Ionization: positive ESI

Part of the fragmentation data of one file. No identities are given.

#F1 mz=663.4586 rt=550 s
   Ion m/z      Abund
---------------------
   663.459        100

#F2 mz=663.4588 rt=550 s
   Ion m/z      Abund
---------------------
   647.486        100
   648.489         45
   649.492          9
   663.459         15

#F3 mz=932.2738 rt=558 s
   Ion m/z      Abund
---------------------
   906.259        100
   907.259         87
   908.258         77
   909.257         43
   910.256         22
   911.256         10
   912.257          3
   932.274          7

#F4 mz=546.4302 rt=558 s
   Ion m/z      Abund
---------------------
   150.055        100
   546.430         48

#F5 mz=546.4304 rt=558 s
   Ion m/z      Abund
---------------------
   546.430        100

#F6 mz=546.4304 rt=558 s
   Ion m/z      Abund
---------------------
   150.055         51
   546.430        100

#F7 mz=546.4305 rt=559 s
   Ion m/z      Abund
---------------------
   150.055         54
   546.430        100

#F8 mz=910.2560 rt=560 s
   Ion m/z      Abund
---------------------
   906.259        100
   907.260         88
   908.258         79
   910.256         21

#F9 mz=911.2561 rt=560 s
   Ion m/z      Abund
---------------------
   906.259        100
   907.260         88
   908.258         79
   909.258         45
   911.256          9

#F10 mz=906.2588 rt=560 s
   Ion m/z      Abund
---------------------
   906.259        100

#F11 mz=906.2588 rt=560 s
   Ion m/z      Abund
---------------------
   114.074         25
   149.045         59
   167.056         29
   221.084         34
   225.043         57
   239.095         30
   266.999         10
   268.979         14
   281.052         22
   283.031         15
   285.010         33
   299.062         48
   324.987         10
   341.017         10
   344.976         12
   355.070         96
   359.029         34
   429.089        100

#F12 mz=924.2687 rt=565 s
   Ion m/z      Abund
---------------------
   924.269        100

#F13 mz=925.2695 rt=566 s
   Ion m/z      Abund
---------------------
   355.070        100
   356.071         63
   371.101         95
   372.102         59
   925.269         72

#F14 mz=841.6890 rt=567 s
   Ion m/z      Abund
---------------------
    93.522          5
   841.689        100

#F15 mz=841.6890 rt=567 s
   Ion m/z      Abund
---------------------
    93.522          5
   841.688        100

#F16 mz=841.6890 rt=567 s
   Ion m/z      Abund
---------------------
   841.688        100

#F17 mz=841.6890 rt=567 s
   Ion m/z      Abund
---------------------
   841.687        100

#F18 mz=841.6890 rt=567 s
   Ion m/z      Abund
---------------------
   841.689        100

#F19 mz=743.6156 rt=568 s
   Ion m/z      Abund
---------------------
   743.616        100

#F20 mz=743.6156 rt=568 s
   Ion m/z      Abund
---------------------
    82.625          5
   743.616        100

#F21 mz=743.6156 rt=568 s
   Ion m/z      Abund
---------------------
    82.625          5
   743.616        100

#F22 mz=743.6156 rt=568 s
   Ion m/z      Abund
---------------------
    82.625          5
   743.616        100

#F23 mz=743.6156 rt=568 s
   Ion m/z      Abund
---------------------
    82.625          5
   743.616        100

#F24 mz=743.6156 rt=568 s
   Ion m/z      Abund
---------------------
   743.616        100

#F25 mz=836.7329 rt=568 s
   Ion m/z      Abund
---------------------
   836.733        100

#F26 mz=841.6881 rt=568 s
   Ion m/z      Abund
---------------------
   841.688        100

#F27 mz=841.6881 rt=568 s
   Ion m/z      Abund
---------------------
    93.522          5
   841.689        100

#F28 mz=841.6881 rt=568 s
   Ion m/z      Abund
---------------------
    93.522          5
   841.688        100

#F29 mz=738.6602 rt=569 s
   Ion m/z      Abund
---------------------
   738.660        100

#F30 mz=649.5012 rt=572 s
   Ion m/z      Abund
---------------------
    72.167          5
   649.502        100

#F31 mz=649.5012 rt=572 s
   Ion m/z      Abund
---------------------
   649.501        100

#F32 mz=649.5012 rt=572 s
   Ion m/z      Abund
---------------------
    72.167          5
   649.501        100

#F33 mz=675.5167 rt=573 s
   Ion m/z      Abund
---------------------
    75.058          5
   393.315          2
   615.496          2
   675.516        100

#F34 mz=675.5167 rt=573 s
   Ion m/z      Abund
---------------------
    75.058          5
   393.316          3
   675.517        100

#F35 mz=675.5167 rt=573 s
   Ion m/z      Abund
---------------------
    75.058          5
   615.496          3
   675.517        100

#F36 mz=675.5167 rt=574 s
   Ion m/z      Abund
---------------------
    75.058          5
   675.517        100

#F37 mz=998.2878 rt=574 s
   Ion m/z      Abund
---------------------
   998.288        100

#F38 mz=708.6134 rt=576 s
   Ion m/z      Abund
---------------------
   708.613        100

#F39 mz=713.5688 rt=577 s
   Ion m/z      Abund
---------------------
   713.569        100

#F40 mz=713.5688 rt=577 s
   Ion m/z      Abund
---------------------
    79.286          5
   713.569        100

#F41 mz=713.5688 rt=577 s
   Ion m/z      Abund
---------------------
   713.569        100

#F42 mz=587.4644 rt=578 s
   Ion m/z      Abund
---------------------
   587.464        100

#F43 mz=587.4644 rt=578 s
   Ion m/z      Abund
---------------------
    65.274          5
   587.464        100

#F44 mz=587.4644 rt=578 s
   Ion m/z      Abund
---------------------
   587.368         18
   587.467        100

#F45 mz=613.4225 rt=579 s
   Ion m/z      Abund
---------------------
   613.422        100

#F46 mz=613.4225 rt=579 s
   Ion m/z      Abund
---------------------
    68.159          5
   613.422        100

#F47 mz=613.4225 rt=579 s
   Ion m/z      Abund
---------------------
   613.421        100

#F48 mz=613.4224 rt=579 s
   Ion m/z      Abund
---------------------
    68.159          5
   613.422        100

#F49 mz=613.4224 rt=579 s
   Ion m/z      Abund
---------------------
    68.159          5
   613.422        100

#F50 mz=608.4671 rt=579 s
   Ion m/z      Abund
---------------------
   608.467        100

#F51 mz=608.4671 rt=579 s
   Ion m/z      Abund
---------------------
   197.081        100

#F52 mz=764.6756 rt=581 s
   Ion m/z      Abund
---------------------
   764.676        100

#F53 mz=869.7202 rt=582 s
   Ion m/z      Abund
---------------------
   869.720        100

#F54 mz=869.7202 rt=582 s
   Ion m/z      Abund
---------------------
    96.637          5
   869.718        100

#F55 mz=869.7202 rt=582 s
   Ion m/z      Abund
---------------------
    96.636          5
   869.718        100

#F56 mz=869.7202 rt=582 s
   Ion m/z      Abund
---------------------
   869.718        100

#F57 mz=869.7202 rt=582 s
   Ion m/z      Abund
---------------------
   869.717        100

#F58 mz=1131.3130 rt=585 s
   Ion m/z      Abund
---------------------
   299.062         18
   355.070         30
   356.071         18
   429.089         17
  1131.314        100

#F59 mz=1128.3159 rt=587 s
   Ion m/z      Abund
---------------------
   149.045         15
   221.084         21
   225.043         16
   239.095         18
   281.051         12
   285.010          9
   295.103          8
   299.062         27
   355.070         49
   359.028         13
   429.089         42
   503.107         11
  1128.316        100

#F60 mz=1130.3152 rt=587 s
   Ion m/z      Abund
---------------------
   355.070         26
  1130.316        100

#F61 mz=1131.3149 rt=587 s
   Ion m/z      Abund
---------------------
  1128.316         87
  1129.317        100
  1131.315         67

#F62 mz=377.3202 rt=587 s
   Ion m/z      Abund
---------------------
    69.070         24
   377.320        100

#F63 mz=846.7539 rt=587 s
   Ion m/z      Abund
---------------------
   846.754        100

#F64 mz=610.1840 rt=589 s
   Ion m/z      Abund
---------------------
   610.184        100

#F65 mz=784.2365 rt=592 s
   Ion m/z      Abund
---------------------
   784.236        100

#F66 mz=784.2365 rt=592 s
   Ion m/z      Abund
---------------------
   784.234        100

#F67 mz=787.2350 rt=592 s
   Ion m/z      Abund
---------------------
   787.246        100

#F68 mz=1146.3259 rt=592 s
   Ion m/z      Abund
---------------------
   149.045         30
   225.043         55
   266.999         18
   268.978         29
   281.051         24
   283.030         27
   285.010         57
   299.062         50
   355.070        100
   359.028         29
   371.101         44
   429.089         54

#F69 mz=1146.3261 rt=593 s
   Ion m/z      Abund
---------------------
   149.045         17
   225.043         16
   281.051         18
   285.010         36
   299.062         39
   341.018         12
   355.070        100
   359.029         31
   371.101         75
   429.089         57
   445.120         41
   503.107         15
  1111.290         18
  1146.329         56

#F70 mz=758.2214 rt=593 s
   Ion m/z      Abund
---------------------
    91.057          7
   149.045         12
   167.056          9
   221.085          7
   225.043          9
   239.095         10
   281.051         13
   299.062         44
   355.070         12
   359.029         15
   415.037         11
   429.089         17
   503.107         24
   758.221        100

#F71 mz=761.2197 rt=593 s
   Ion m/z      Abund
---------------------
   758.221        100
   759.222         73
   761.220         29

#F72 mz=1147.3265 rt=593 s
   Ion m/z      Abund
---------------------
   149.045         16
   225.043         17
   281.051         17
   285.010         43
   299.062         44
   300.063         14
   355.070        100
   356.071         44
   359.029         35
   371.101         79
   372.102         37
   429.089         57
   430.090         33
   445.120         43
   446.121         26
   503.107         14
  1112.290         31
  1147.327         90

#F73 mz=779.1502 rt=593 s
   Ion m/z      Abund
---------------------
   779.150        100

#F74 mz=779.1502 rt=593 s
   Ion m/z      Abund
---------------------
    86.573          5
   779.151        100
